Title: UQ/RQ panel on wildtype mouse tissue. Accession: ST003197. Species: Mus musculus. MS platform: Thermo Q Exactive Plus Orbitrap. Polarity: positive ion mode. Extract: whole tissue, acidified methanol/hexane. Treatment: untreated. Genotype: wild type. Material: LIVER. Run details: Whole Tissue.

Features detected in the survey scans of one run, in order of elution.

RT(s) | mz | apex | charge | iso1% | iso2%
302 | 792.685 | 2.2e4 | - | - | -
302 | 834.746 | 2.0e4 | - | - | -
302 | 740.642 | 1.8e4 | 1 | 62 | -
302 | 797.638 | 4.7e4 | - | - | -
302 | 771.608 | 4.4e4 | 1 | 57 | -
302 | 674.631 | 2.7e4 | 1 | 51 | -
302 | 766.659 | 2.4e4 | - | - | -
303 | 936.713 | 5.7e4 | - | - | -
303 | 914.726 | 4.2e4 | - | - | -
303 | 813.605 | 3.6e4 | - | - | -
303 | 887.687 | 3.4e4 | - | - | -
303 | 951.698 | 3.2e4 | - | - | -
303 | 820.510 | 3.1e4 | - | - | -
303 | 703.401 | 2.7e4 | - | - | -
303 | 659.526 | 2.6e4 | - | - | -
303 | 626.591 | 2.2e4 | - | - | -
303 | 788.628 | 2.2e4 | - | - | -
303 | 858.678 | 1.8e4 | - | - | -
303 | 969.727 | 1.8e4 | - | - | -
303 | 751.550 | 5.7e4 | - | - | -
303 | 740.520 | 5.2e4 | - | - | -
303 | 741.522 | 5.2e4 | - | - | -
303 | 752.539 | 4.4e4 | 1 | 32 | -
303 | 742.522 | 4.1e4 | 1 | 66 | -
303 | 769.551 | 3.0e4 | - | - | -
303 | 675.499 | 2.3e4 | - | - | -
303 | 855.687 | 1.8e4 | - | - | -
304 | 756.553 | 4.7e4 | - | - | -
304 | 664.667 | 2.8e4 | 1 | 49 | -
304 | 686.573 | 2.5e4 | - | - | -
304 | 842.700 | 2.2e4 | - | - | -
304 | 730.557 | 2.0e4 | - | - | -
305 | 632.499 | 3.6e4 | 1 | 62 | -
305 | 744.549 | 3.3e4 | - | - | -
305 | 616.468 | 2.4e4 | - | - | -
305 | 705.542 | 2.2e4 | 1 | 69 | -
305 | 642.513 | 2.0e4 | - | - | -
305 | 649.457 | 1.9e4 | - | - | -
305 | 858.687 | 1.9e4 | - | - | -
305 | 943.719 | 3.2e4 | 1 | 73 | -
305 | 645.442 | 2.8e4 | - | - | -
305 | 796.657 | 2.7e4 | - | - | -
305 | 672.514 | 2.5e4 | - | - | -
305 | 854.555 | 2.5e4 | - | - | -
305 | 679.483 | 2.4e4 | - | - | -
305 | 926.691 | 2.4e4 | - | - | -
305 | 633.631 | 2.4e4 | - | - | -
305 | 730.564 | 2.2e4 | - | - | -
305 | 812.617 | 2.2e4 | - | - | -
305 | 953.732 | 2.0e4 | - | - | -
306 | 724.537 | 3.1e4 | - | - | -
306 | 726.564 | 2.5e4 | - | - | -
306 | 929.676 | 2.4e4 | - | - | -
306 | 668.624 | 2.0e4 | - | - | -
306 | 959.721 | 1.8e4 | - | - | -
307 | 725.536 | 5.2e4 | - | - | -
307 | 715.508 | 3.4e4 | - | - | -
307 | 714.514 | 3.3e4 | - | - | -
307 | 902.736 | 2.4e4 | - | - | -
307 | 631.491 | 2.3e4 | - | - | -
307 | 717.520 | 2.3e4 | 1 | 45 | -
307 | 688.520 | 2.1e4 | - | - | -
307 | 614.483 | 2.0e4 | - | - | -
307 | 859.680 | 1.7e4 | 1 | 82 | -
307 | 940.743 | 5.9e4 | - | - | -
307 | 915.700 | 5.7e4 | 1 | 57 | -
307 | 938.736 | 5.1e4 | - | - | -
307 | 886.708 | 4.6e4 | - | - | -
307 | 945.696 | 4.4e4 | - | - | -
307 | 943.729 | 3.4e4 | - | - | -
307 | 857.663 | 3.1e4 | - | - | -
307 | 669.426 | 2.7e4 | 1 | 36 | -
307 | 928.720 | 2.5e4 | - | - | -
307 | 947.691 | 2.4e4 | - | - | -
307 | 906.674 | 2.2e4 | - | - | -
307 | 660.585 | 2.1e4 | - | - | -
307 | 949.686 | 2.1e4 | - | - | -
307 | 799.584 | 2.1e4 | - | - | -
307 | 843.697 | 2.1e4 | - | - | -
307 | 840.683 | 1.9e4 | - | - | -
308 | 752.515 | 2.6e4 | - | - | -
308 | 890.664 | 2.1e4 | - | - | -
308 | 702.535 | 2.0e4 | - | - | -
308 | 600.471 | 2.4e4 | - | - | -
308 | 969.746 | 1.9e4 | - | - | -
309 | 971.710 | 5.1e4 | 1 | 70 | 34
309 | 749.547 | 5.0e4 | - | - | -
309 | 853.722 | 1.8e4 | - | - | -
310 | 727.570 | 4.7e4 | 1 | 73 | -
310 | 774.493 | 3.0e4 | - | - | -
310 | 668.652 | 2.4e4 | - | - | -
310 | 888.782 | 2.3e4 | - | - | -
310 | 737.549 | 2.2e4 | - | - | -
310 | 632.642 | 3.2e4 | - | - | -
310 | 629.483 | 3.0e4 | - | - | -
310 | 601.525 | 1.9e4 | - | - | -
311 | 997.723 | 3.3e4 | 1 | 59 | -
311 | 887.685 | 2.9e4 | - | - | -
311 | 703.415 | 2.7e4 | - | - | -
311 | 929.670 | 2.2e4 | - | - | -
311 | 767.527 | 2.0e4 | - | - | -
311 | 799.571 | 1.8e4 | - | - | -
311 | 950.688 | 1.8e4 | - | - | -
312 | 914.751 | 3.2e4 | - | - | -
312 | 750.517 | 2.5e4 | - | - | -
312 | 674.496 | 2.0e4 | - | - | -
312 | 970.754 | 1.8e4 | 2 | 72 | -
313 | 928.726 | 2.7e4 | - | - | -
313 | 677.481 | 2.2e4 | - | - | -
313 | 831.552 | 2.1e4 | - | - | -
313 | 903.651 | 1.9e4 | - | - | -
313 | 845.531 | 1.8e4 | - | - | -
315 | 716.548 | 1.8e4 | - | - | -
316 | 688.531 | 1.9e4 | - | - | -
316 | 947.702 | 4.7e4 | 1 | 54 | -
316 | 644.618 | 2.1e4 | - | - | -
316 | 793.572 | 2.0e4 | - | - | -
317 | 659.616 | 2.0e4 | - | - | -
317 | 625.635 | 1.8e4 | - | - | -
318 | 658.614 | 2.8e4 | - | - | -
318 | 672.534 | 2.3e4 | - | - | -
318 | 922.737 | 4.9e4 | - | - | -
318 | 760.482 | 2.3e4 | - | - | -
318 | 813.601 | 2.2e4 | - | - | -
318 | 729.528 | 1.8e4 | - | - | -
318 | 952.709 | 1.7e4 | - | - | -
319 | 770.567 | 3.1e4 | - | - | -
319 | 771.574 | 2.6e4 | - | - | -
319 | 750.515 | 2.4e4 | - | - | -
319 | 925.694 | 5.7e4 | 1 | 62 | 61
319 | 951.693 | 4.0e4 | - | - | -
319 | 647.469 | 3.8e4 | 1 | 49 | -
319 | 820.513 | 3.5e4 | - | - | -
319 | 703.407 | 3.4e4 | - | - | -
319 | 726.457 | 3.3e4 | - | - | -
319 | 857.664 | 3.2e4 | - | - | -
319 | 621.430 | 3.0e4 | - | - | -
319 | 655.491 | 3.0e4 | - | - | -
319 | 645.450 | 2.8e4 | - | - | -
319 | 632.558 | 2.5e4 | - | - | -
319 | 801.589 | 2.5e4 | - | - | -
319 | 929.668 | 2.4e4 | - | - | -
319 | 879.646 | 2.4e4 | - | - | -
319 | 950.687 | 2.3e4 | - | - | -
319 | 788.517 | 2.2e4 | - | - | -
319 | 843.718 | 2.2e4 | - | - | -
319 | 904.779 | 2.1e4 | - | - | -
319 | 601.532 | 2.0e4 | - | - | -
319 | 600.609 | 1.9e4 | - | - | -
320 | 887.694 | 3.3e4 | - | - | -
320 | 611.615 | 2.0e4 | - | - | -
321 | 621.438 | 3.0e4 | 1 | 23 | -
321 | 792.554 | 1.9e4 | - | - | -
321 | 738.622 | 4.9e4 | 1 | 52 | -
321 | 610.625 | 4.5e4 | - | - | -
321 | 813.609 | 2.4e4 | - | - | -
321 | 831.558 | 2.2e4 | - | - | -
322 | 740.510 | 2.6e4 | - | - | -
322 | 890.789 | 2.3e4 | - | - | -
322 | 730.559 | 2.0e4 | - | - | -
322 | 751.525 | 1.8e4 | - | - | -
323 | 793.613 | 4.8e4 | - | - | -
323 | 760.487 | 1.9e4 | - | - | -
324 | 906.677 | 2.3e4 | - | - | -
324 | 666.697 | 2.2e4 | - | - | -
324 | 680.667 | 1.9e4 | 1 | 63 | -
324 | 926.708 | 2.9e4 | - | - | -
324 | 635.649 | 2.1e4 | - | - | -
324 | 799.571 | 2.0e4 | - | - | -
325 | 887.676 | 3.8e4 | - | - | -
325 | 941.707 | 3.7e4 | - | - | -
325 | 600.469 | 2.6e4 | - | - | -
325 | 945.750 | 2.6e4 | - | - | -
325 | 666.682 | 2.4e4 | - | - | -
325 | 839.664 | 2.1e4 | - | - | -
325 | 672.517 | 2.1e4 | - | - | -
325 | 840.688 | 1.9e4 | - | - | -
325 | 730.569 | 1.9e4 | - | - | -
325 | 878.754 | 1.8e4 | - | - | -
326 | 629.476 | 3.3e4 | - | - | -
326 | 854.564 | 3.2e4 | - | - | -
326 | 752.520 | 2.5e4 | - | - | -
326 | 774.581 | 2.0e4 | - | - | -
326 | 619.433 | 1.9e4 | - | - | -
326 | 842.687 | 1.8e4 | - | - | -
326 | 994.786 | 4.7e4 | 1 | 89 | 40
327 | 745.555 | 2.5e4 | - | - | -
327 | 999.743 | 2.0e4 | - | - | -
327 | 973.725 | 4.9e4 | 1 | 58 | -
327 | 608.643 | 2.9e4 | - | - | -
327 | 742.543 | 1.9e4 | - | - | -
328 | 866.704 | 3.3e4 | - | - | -
328 | 743.542 | 3.2e4 | - | - | -
328 | 887.660 | 3.0e4 | - | - | -
328 | 754.560 | 2.9e4 | 1 | 59 | -
328 | 733.562 | 2.4e4 | - | - | -
329 | 744.554 | 4.0e4 | - | - | -
329 | 737.549 | 3.8e4 | - | - | -
329 | 963.713 | 1.8e4 | - | - | -
329 | 753.570 | 3.6e4 | - | - | -
